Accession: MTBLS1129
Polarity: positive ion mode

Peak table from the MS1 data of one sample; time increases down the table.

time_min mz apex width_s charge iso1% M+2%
2.71 948.460 1.4e4 2 1 14 -
2.71 948.208 1.2e4 2 2 92 -
2.71 437.867 7.6e3 2 3 64 -
2.71 766.562 7.3e3 2 - - -
2.71 330.204 4.9e3 2 - - -
2.71 758.573 1.2e4 2 1 58 -
2.72 486.588 1.3e4 2 3 57 -
2.72 729.368 6.1e3 2 - - -
2.72 583.699 1.4e4 2 - - -
2.72 516.307 1.3e4 2 2 49 -
2.72 573.305 1.3e4 2 2 53 -
2.72 583.901 1.1e4 2 - - -
2.72 583.499 8.5e3 2 - - -
2.72 486.419 8.4e3 2 3 134 -
2.72 698.376 8.0e3 2 2 67 -
2.72 511.757 7.2e3 2 - - -
2.72 272.933 7.2e3 3 - - -
2.72 584.100 6.5e3 2 - - -
2.72 346.201 5.5e3 3 - - -
2.73 516.312 1.4e4 3 2 47 -
2.73 302.098 8.2e3 2 - - -
2.73 578.804 7.8e3 2 2 58 -
2.73 465.922 7.6e3 2 3 89 -
2.73 511.509 5.9e3 2 - - -
2.73 504.586 5.8e3 3 3 76 -
2.73 431.211 4.3e3 1 - - -
2.73 491.932 2.0e4 2 3 76 -
2.73 622.799 1.5e4 2 2 64 -
2.73 737.391 8.1e3 2 2 71 -
2.73 496.169 8.0e3 2 - - -
2.73 428.186 4.4e3 3 - - -
2.74 394.873 2.2e4 2 3 48 -
2.74 591.809 8.2e3 2 2 66 -
2.74 279.096 7.5e3 2 - - -
2.74 339.695 5.4e3 2 - - -
2.74 506.270 5.2e3 3 2 60 -
2.74 407.524 4.0e3 2 - - -
2.74 413.885 2.8e4 2 3 59 -
2.74 447.564 1.4e4 2 3 60 -
2.74 620.317 1.0e4 2 2 60 -
2.74 478.241 9.2e3 1 2 61 -
2.74 478.489 9.2e3 2 - - -
2.74 426.534 7.0e3 2 3 66 -
2.74 308.067 6.0e3 2 - - -
2.74 637.312 4.6e3 2 - - -
2.75 400.583 1.1e4 2 3 60 -
2.75 431.028 4.0e3 1 - - -
2.75 432.280 2.7e4 2 - - -
2.75 437.235 2.3e4 2 1 18 -
2.75 538.783 1.3e4 2 2 35 -
2.75 538.530 1.1e4 2 2 84 -
2.75 415.254 8.1e3 2 - - -
2.75 365.864 7.3e3 2 3 49 -
2.76 300.199 1.8e4 2 2 36 -
2.76 263.141 1.1e4 2 - - -
2.76 343.539 5.8e3 3 3 63 -
2.76 385.207 4.9e3 2 - - -
2.76 576.804 4.9e3 2 2 73 -
2.76 378.166 4.3e3 3 - - -
2.76 525.868 1.8e4 2 - - -
2.76 526.065 1.6e4 2 - - -
2.76 657.077 1.2e4 2 2 48 -
2.76 343.131 1.0e4 2 - - -
2.76 526.270 8.9e3 2 - - -
2.76 656.829 8.8e3 2 2 119 -
2.76 688.772 6.8e3 2 2 61 -
2.76 548.293 5.2e3 3 2 62 -
2.76 536.801 5.1e3 2 2 45 -
2.76 526.470 4.3e3 2 - - -
2.77 525.664 1.3e4 2 - - -
2.77 508.270 8.0e3 2 - - -
2.77 425.712 5.1e3 2 2 50 -
2.77 381.456 4.9e3 2 - - -
2.78 456.235 1.3e4 2 2 46 -
2.78 416.199 1.1e4 2 2 42 -
2.78 456.486 1.1e4 2 - - -
2.78 356.684 9.4e3 2 2 43 -
2.78 793.439 7.9e3 3 1 38 -
2.78 277.802 7.0e3 2 - - -
2.78 544.628 6.2e3 2 3 90 -
2.78 381.204 5.7e3 2 2 49 -
2.78 511.298 4.6e3 2 - - -
2.78 680.361 4.4e3 2 - - -
2.78 583.304 4.3e3 2 - - -
2.78 607.976 4.2e3 3 3 103 -
2.79 442.927 1.8e4 2 - - -
2.79 663.882 8.4e3 2 2 74 -
2.79 441.789 6.7e3 2 2 53 -
2.79 882.566 6.1e3 2 1 38 -
2.79 455.577 4.0e3 2 3 79 -
2.79 232.927 6.7e3 17 - - -
2.79 328.223 6.5e3 2 - - -
2.80 272.936 7.8e3 20 - - -
2.80 481.496 4.7e3 2 - - -
2.80 609.295 8.4e3 2 1 41 -
2.80 447.597 5.4e3 2 3 73 -
2.80 305.152 5.0e3 2 2 40 -
2.81 462.254 1.2e4 2 1 22 -
2.81 218.151 5.5e3 47 - - -
2.81 384.532 5.5e3 2 - - -
